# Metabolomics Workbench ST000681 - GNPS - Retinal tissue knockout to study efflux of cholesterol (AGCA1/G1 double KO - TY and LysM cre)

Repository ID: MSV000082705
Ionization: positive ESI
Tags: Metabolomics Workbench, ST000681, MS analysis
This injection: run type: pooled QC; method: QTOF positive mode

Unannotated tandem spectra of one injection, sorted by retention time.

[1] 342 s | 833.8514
184.073=23;
831.573=100

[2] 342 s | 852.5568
184.072=8;
669.488=6;
793.479=6;
831.572=100;
833.578=27;
852.550=56

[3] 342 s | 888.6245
184.072=21;
830.569=23;
880.586=100

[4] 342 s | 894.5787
184.073=12;
695.504=6;
703.555=5;
830.569=63;
836.521=5;
880.585=100;
888.610=16;
894.576=7

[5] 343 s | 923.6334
695.499=22;
830.570=53;
836.525=33;
880.588=100;
888.615=14;
894.546=5;
894.582=11

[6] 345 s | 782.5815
184.074=100;
185.076=17;
186.078=6;
780.557=88

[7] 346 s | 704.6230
124.999=8;
184.072=100;
184.855=6;
184.961=7;
185.075=50;
686.568=23;
702.336=10

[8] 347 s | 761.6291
184.073=27;
542.485=5;
666.484=7;
703.575=100;
725.558=16;
761.626=15

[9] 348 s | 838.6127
651.535=20;
652.538=30;
653.540=100;
697.518=42;
780.555=5

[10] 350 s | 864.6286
341.307=5;
651.536=100;
806.567=11

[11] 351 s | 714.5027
547.404=6;
573.487=13;
577.518=100;
681.462=4;
698.522=14

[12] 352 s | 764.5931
184.072=18;
577.519=7;
623.498=5;
669.443=4;
706.537=100;
728.520=23;
764.584=28

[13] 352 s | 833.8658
184.072=29;
577.518=4;
806.571=100

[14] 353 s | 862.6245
184.072=9;
677.550=51;
858.589=100

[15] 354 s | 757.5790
184.073=100;
185.076=11

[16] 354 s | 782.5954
184.073=91;
756.557=10;
757.561=100

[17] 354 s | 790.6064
184.074=30;
369.352=5;
605.535=4;
649.512=15;
732.556=24;
757.558=7;
782.571=100

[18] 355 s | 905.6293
341.305=8;
627.536=100;
628.538=56;
856.586=15;
887.567=14;
888.572=13

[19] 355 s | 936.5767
184.073=28;
751.561=9;
906.603=100;
936.578=14

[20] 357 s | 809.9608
125.000=5;
184.073=100;
185.076=18;
186.078=14;
625.519=6;
732.554=55

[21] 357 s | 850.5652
184.073=18;
185.077=6;
186.078=4;
625.520=4;
651.533=12;
732.561=7;
763.458=7;
809.578=100;
810.580=84;
850.557=22

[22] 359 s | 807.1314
125.000=7;
184.073=100;
184.961=4;
185.075=26;
805.002=13

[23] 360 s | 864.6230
184.073=12;
723.535=5;
806.568=100;
864.618=25

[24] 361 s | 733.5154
125.000=4;
184.073=100;
185.076=33;
731.221=8

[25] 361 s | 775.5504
184.073=65;
185.076=15;
603.534=9;
733.559=100

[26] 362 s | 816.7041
184.073=18;
341.305=8;
627.534=100;
673.516=4;
674.522=7;
675.526=55;
799.547=12;
806.572=35;
807.572=8;
808.575=8;
809.571=4

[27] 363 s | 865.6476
184.073=7;
723.537=7;
724.538=100;
806.571=5;
807.573=66;
828.552=6

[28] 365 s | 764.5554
184.073=34;
339.290=4;
623.504=100;
717.592=5

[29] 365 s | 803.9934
184.074=9;
621.481=24;
623.505=84;
745.481=15;
764.538=100

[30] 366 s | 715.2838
119.087=6;
184.072=9;
552.504=5;
621.312=5;
664.445=5;
681.472=100;
681.637=5

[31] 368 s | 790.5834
184.073=84;
605.542=8;
649.518=49;
732.555=35;
782.572=100

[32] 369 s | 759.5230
124.999=6;
184.073=100;
185.075=27;
757.154=11

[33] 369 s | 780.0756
184.072=12;
385.274=45;
388.261=20;
591.533=6;
597.481=13;
631.511=14;
651.528=22;
721.470=20;
759.572=67;
772.531=100

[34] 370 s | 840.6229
184.073=15;
655.556=10;
699.534=34;
780.546=6;
782.569=100;
804.551=13;
820.579=13

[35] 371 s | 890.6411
184.073=16;
671.501=9;
699.537=13;
782.570=36;
795.497=8;
832.586=100;
840.560=18;
854.565=59;
890.632=31

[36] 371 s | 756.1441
184.073=15;
185.077=5;
359.260=39;
364.261=21;
581.490=12;
690.538=5;
722.528=100

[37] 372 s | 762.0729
184.073=100;
185.076=29;
186.077=14

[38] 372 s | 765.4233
313.273=6;
314.277=5;
355.282=5;
386.277=4;
580.539=10;
622.521=6;
623.501=60;
624.505=100;
625.555=11;
625.948=12;
626.157=7;
626.329=39;
626.519=10;
763.089=4

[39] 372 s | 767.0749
623.506=11;
624.508=100;
625.512=40;
626.514=71

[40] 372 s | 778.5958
184.073=22;
623.504=37;
624.508=20;
625.510=25;
626.514=55;
720.556=21;
766.532=7;
767.533=37;
778.591=100

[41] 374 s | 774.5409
579.535=8;
623.503=100;
633.523=11;
774.543=18

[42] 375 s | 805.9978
184.074=100;
623.497=5;
747.493=4;
784.588=49

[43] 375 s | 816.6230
184.073=28;
631.556=18;
675.534=10;
758.570=96;
806.570=100

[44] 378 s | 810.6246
184.073=100;
185.076=24;
186.078=9;
649.520=80;
790.569=5;
808.011=6

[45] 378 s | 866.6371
184.073=19;
725.551=37;
808.586=100;
810.594=69

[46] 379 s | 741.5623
313.274=7;
314.278=6;
579.536=14;
599.504=10;
600.505=100

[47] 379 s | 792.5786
184.073=7;
579.536=73;
607.557=5;
649.518=9;
650.522=14;
651.524=100

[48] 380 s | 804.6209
184.073=13;
649.515=11;
650.518=15;
651.526=100;
746.572=21;
792.558=76

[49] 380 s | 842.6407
184.073=12;
651.525=5;
657.571=17;
784.583=100;
792.555=5

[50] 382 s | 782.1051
184.073=60;
579.531=29;
773.581=100

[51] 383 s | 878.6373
184.073=19;
820.586=100

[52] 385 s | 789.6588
184.074=35;
604.536=7;
649.518=9;
731.608=30;
784.588=100

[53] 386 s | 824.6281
184.073=22;
604.538=23;
605.553=10;
639.563=8;
648.504=8;
649.522=30;
730.484=6;
731.610=69;
737.580=7;
746.484=4;
766.576=34;
784.587=58;
789.541=100;
790.545=26

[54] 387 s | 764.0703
364.261=17;
385.272=59;
478.327=16;
570.525=10;
579.534=100;
607.509=16;
623.501=67;
694.512=17;
748.527=62;
753.585=61

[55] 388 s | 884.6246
184.073=21;
675.529=100;
679.561=78;
816.552=90;
864.576=56

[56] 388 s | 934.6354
184.073=25;
675.537=21;
679.563=16;
816.553=19;
864.572=12;
884.607=62;
934.629=100

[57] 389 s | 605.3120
117.011=16;
575.300=37;
605.313=100

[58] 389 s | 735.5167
86.097=4;
124.999=10;
184.072=100;
184.856=8;
184.965=5;
185.074=42;
479.332=4;
497.344=7;
732.614=4;
733.231=19

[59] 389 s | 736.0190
125.000=6;
184.073=100;
185.075=35;
186.077=7

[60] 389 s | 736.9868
184.073=100;
185.076=30;
186.077=15
